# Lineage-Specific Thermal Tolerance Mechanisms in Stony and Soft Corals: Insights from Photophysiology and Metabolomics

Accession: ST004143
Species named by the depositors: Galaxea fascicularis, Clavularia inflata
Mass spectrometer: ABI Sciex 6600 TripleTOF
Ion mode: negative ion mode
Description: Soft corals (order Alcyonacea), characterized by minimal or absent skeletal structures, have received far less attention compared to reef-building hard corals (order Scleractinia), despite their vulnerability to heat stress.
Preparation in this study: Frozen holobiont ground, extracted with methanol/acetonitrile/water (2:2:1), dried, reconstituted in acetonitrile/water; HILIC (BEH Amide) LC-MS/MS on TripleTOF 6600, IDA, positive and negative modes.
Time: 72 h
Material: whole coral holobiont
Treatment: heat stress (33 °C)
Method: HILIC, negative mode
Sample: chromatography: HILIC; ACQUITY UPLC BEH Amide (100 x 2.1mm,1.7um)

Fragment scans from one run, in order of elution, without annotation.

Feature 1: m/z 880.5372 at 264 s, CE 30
#mass/charge,intensity
529.319,24.65
295.150,46.51
293.182,7.72
178.102,3.01
178.070,100.00
176.094,11.22
176.087,7.48
60.992,5.73

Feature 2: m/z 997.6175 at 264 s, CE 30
#mass/charge,intensity
646.370,19.51
529.358,17.65
529.318,100.00
529.289,23.52
412.238,25.95
295.174,4.39
295.149,35.13
178.067,61.43
176.091,15.27

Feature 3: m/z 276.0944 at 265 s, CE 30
#mass/charge,intensity
159.019,60.79
115.027,27.22
83.051,9.25
59.014,100.00

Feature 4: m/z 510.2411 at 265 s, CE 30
#mass/charge,intensity
374.940,35.42
232.062,9.30
217.026,44.92
159.013,100.00

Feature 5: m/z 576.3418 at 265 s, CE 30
#mass/charge,intensity
576.346,100.00
414.955,13.76

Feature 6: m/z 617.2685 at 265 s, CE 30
#mass/charge,intensity
617.276,100.00
301.130,13.65

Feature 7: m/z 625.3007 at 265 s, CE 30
#mass/charge,intensity
581.324,100.00
156.997,38.97

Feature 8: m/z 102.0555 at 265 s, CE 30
#mass/charge,intensity
42.000,100.00

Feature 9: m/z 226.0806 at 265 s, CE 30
#mass/charge,intensity
145.060,3.52
130.088,100.00

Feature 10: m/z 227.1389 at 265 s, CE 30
#mass/charge,intensity
131.091,100.00
130.087,30.64
114.054,28.71
87.008,31.32

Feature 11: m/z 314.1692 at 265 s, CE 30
#mass/charge,intensity
284.169,10.38
183.148,100.00
130.087,28.10
59.018,14.20

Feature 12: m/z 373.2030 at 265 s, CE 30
#mass/charge,intensity
343.185,61.28
329.189,100.00
285.191,37.23
145.064,13.28
88.048,31.03

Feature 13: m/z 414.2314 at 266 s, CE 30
#mass/charge,intensity
414.232,100.00
397.207,43.53
272.101,99.07
186.119,44.68
144.074,13.11
130.095,12.45
130.087,28.03
98.024,5.40
96.011,16.05

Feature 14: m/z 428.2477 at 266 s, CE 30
#mass/charge,intensity
428.246,100.00
384.274,3.10
313.232,0.93
258.137,0.85
257.161,4.22
239.146,2.44
214.157,3.09
187.117,0.72
187.108,3.96
186.123,19.45
169.096,2.74
143.122,1.89
137.075,2.47
126.091,0.59
116.071,12.49

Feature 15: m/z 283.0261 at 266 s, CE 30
#mass/charge,intensity
248.977,15.64
201.028,47.44
189.102,13.64
157.034,34.16
130.084,8.48
61.990,20.48
59.015,100.00

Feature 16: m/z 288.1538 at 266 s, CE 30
#mass/charge,intensity
226.041,4.29
210.042,5.51
171.137,18.66
142.962,11.37
130.087,100.00
98.979,3.78
74.027,3.27
59.017,7.31

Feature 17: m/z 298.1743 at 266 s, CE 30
#mass/charge,intensity
183.151,25.46
113.072,100.00

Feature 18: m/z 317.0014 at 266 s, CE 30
#mass/charge,intensity
298.999,34.28
256.985,25.42
256.933,25.42
217.003,64.26
173.016,15.65
159.013,100.00
115.022,17.00
59.015,67.72

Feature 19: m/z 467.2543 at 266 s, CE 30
#mass/charge,intensity
467.261,45.02
423.239,100.00
423.225,28.56
366.203,53.17
218.095,56.40
150.073,17.02
74.024,20.91

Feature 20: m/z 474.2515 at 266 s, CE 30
#mass/charge,intensity
474.254,76.66
444.238,100.00
430.230,50.78
426.239,6.32
414.219,24.91
400.204,6.12

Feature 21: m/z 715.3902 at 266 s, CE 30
#mass/charge,intensity
715.398,100.00
685.389,3.93

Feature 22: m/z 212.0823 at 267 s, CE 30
#mass/charge,intensity
130.088,100.00
94.980,47.46
76.970,59.81

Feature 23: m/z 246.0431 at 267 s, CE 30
#mass/charge,intensity
138.061,68.70
130.087,100.00

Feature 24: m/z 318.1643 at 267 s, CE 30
#mass/charge,intensity
244.125,4.73
218.007,4.47
201.026,56.30
200.140,2.14
160.017,2.87
157.037,14.23
143.119,4.53
130.088,2.59
74.033,3.91
59.014,100.00

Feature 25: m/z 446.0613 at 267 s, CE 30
#mass/charge,intensity
288.076,100.00
217.000,31.01
201.024,35.79

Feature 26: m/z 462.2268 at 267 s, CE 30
#mass/charge,intensity
445.169,44.15
432.193,100.00
432.170,8.70
418.162,72.73
348.158,7.81
277.152,6.97
246.125,6.56
223.106,65.61
164.066,8.04
148.050,48.34
130.069,4.77

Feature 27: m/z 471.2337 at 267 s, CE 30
#mass/charge,intensity
471.235,100.00
453.257,15.09
427.239,21.97
371.051,6.82
339.194,13.05
339.174,52.20
236.983,5.46
154.063,54.98

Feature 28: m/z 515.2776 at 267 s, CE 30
#mass/charge,intensity
515.271,50.24
497.272,12.87
485.271,18.02
471.249,100.00
471.215,12.52
455.154,9.23
455.142,6.16
455.121,4.10
301.143,3.34
257.153,6.94
243.145,9.00
129.021,8.20

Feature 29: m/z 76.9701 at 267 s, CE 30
#mass/charge,intensity
76.972,93.07
59.970,100.00

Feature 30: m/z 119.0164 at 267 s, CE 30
#mass/charge,intensity
59.014,100.00

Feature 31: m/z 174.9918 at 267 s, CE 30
#mass/charge,intensity
114.972,4.34
59.015,100.00

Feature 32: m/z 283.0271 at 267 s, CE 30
#mass/charge,intensity
248.975,8.20
201.025,25.81
189.108,21.45
177.103,9.22
166.050,4.46
157.036,42.33
141.011,2.06
61.989,100.00
59.014,87.99

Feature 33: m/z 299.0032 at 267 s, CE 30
#mass/charge,intensity
223.029,13.82
216.999,45.43
173.015,95.31
156.980,32.84
59.015,100.00

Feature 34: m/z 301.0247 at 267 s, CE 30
#mass/charge,intensity
248.984,12.81
241.000,7.00
201.025,15.34
174.986,2.38
159.014,100.00
157.036,6.78
115.027,4.83
59.015,27.47

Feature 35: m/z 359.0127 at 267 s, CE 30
#mass/charge,intensity
258.986,2.13
217.005,100.00
201.022,24.19
173.012,25.85
157.035,6.42
156.977,7.25
59.014,51.66

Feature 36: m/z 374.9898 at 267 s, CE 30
#mass/charge,intensity
217.003,100.00
173.012,16.31
59.014,14.90

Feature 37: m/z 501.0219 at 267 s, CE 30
#mass/charge,intensity
359.020,71.88
359.006,30.27
358.995,45.39
288.069,6.77
217.025,11.77
217.003,100.00
216.994,17.65
201.027,28.32
201.019,16.98
173.009,21.01

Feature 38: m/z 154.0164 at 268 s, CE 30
#mass/charge,intensity
79.957,100.00
41.016,7.54

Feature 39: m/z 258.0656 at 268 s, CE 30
#mass/charge,intensity
61.987,20.50
59.016,100.00

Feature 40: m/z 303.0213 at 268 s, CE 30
#mass/charge,intensity
243.003,61.82
201.025,28.10
161.013,75.49
159.014,100.00
59.017,49.49

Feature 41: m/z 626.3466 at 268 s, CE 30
#mass/charge,intensity
626.417,9.52
626.344,100.00

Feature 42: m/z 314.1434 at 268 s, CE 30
#mass/charge,intensity
127.047,100.00
73.027,25.27

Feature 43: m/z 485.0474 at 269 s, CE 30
#mass/charge,intensity
343.173,16.20
343.043,16.20
315.162,19.41
227.097,3.30
201.043,6.20
201.021,100.00
59.011,17.64

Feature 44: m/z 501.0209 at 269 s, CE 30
#mass/charge,intensity
438.914,5.37
359.009,33.98
217.003,100.00
201.027,14.53

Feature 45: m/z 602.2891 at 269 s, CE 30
#mass/charge,intensity
557.982,100.00

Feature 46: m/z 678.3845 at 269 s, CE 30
#mass/charge,intensity
678.388,100.00
634.318,16.11
634.295,8.06

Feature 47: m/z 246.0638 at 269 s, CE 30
#mass/charge,intensity
142.967,18.49
98.978,100.00
59.011,23.75

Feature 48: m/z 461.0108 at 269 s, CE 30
#mass/charge,intensity
303.030,27.61
216.995,23.36
159.024,100.00
61.993,37.45

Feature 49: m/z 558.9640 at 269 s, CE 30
#mass/charge,intensity
515.272,12.50
514.960,100.00
496.912,73.68

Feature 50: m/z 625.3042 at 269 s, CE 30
#mass/charge,intensity
625.311,100.00
498.997,78.17

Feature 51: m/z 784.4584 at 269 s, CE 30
#mass/charge,intensity
784.455,100.00
740.435,9.04

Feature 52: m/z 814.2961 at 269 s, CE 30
#mass/charge,intensity
814.306,100.00
811.737,6.01
770.335,4.68
704.352,1.12
538.304,1.96
538.280,2.94
538.259,1.96
130.089,0.96

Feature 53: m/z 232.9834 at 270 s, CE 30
#mass/charge,intensity
154.947,100.00

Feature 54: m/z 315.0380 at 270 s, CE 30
#mass/charge,intensity
255.236,31.32
80.965,100.00
59.016,10.05

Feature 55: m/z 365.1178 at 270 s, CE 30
#mass/charge,intensity
201.027,100.00
201.017,16.66
149.103,57.42

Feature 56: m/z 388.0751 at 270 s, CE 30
#mass/charge,intensity
352.064,72.22
288.070,43.55
242.971,100.00
212.077,93.41
212.071,56.05
61.987,10.10
59.016,39.43

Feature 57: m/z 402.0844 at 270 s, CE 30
#mass/charge,intensity
241.003,15.47
61.988,100.00
59.013,7.65

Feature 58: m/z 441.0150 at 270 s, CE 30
#mass/charge,intensity
359.013,5.02
217.005,100.00
201.024,45.09

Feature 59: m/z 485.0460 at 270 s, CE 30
#mass/charge,intensity
201.032,60.01
201.019,100.00

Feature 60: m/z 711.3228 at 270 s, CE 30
#mass/charge,intensity
552.248,100.00
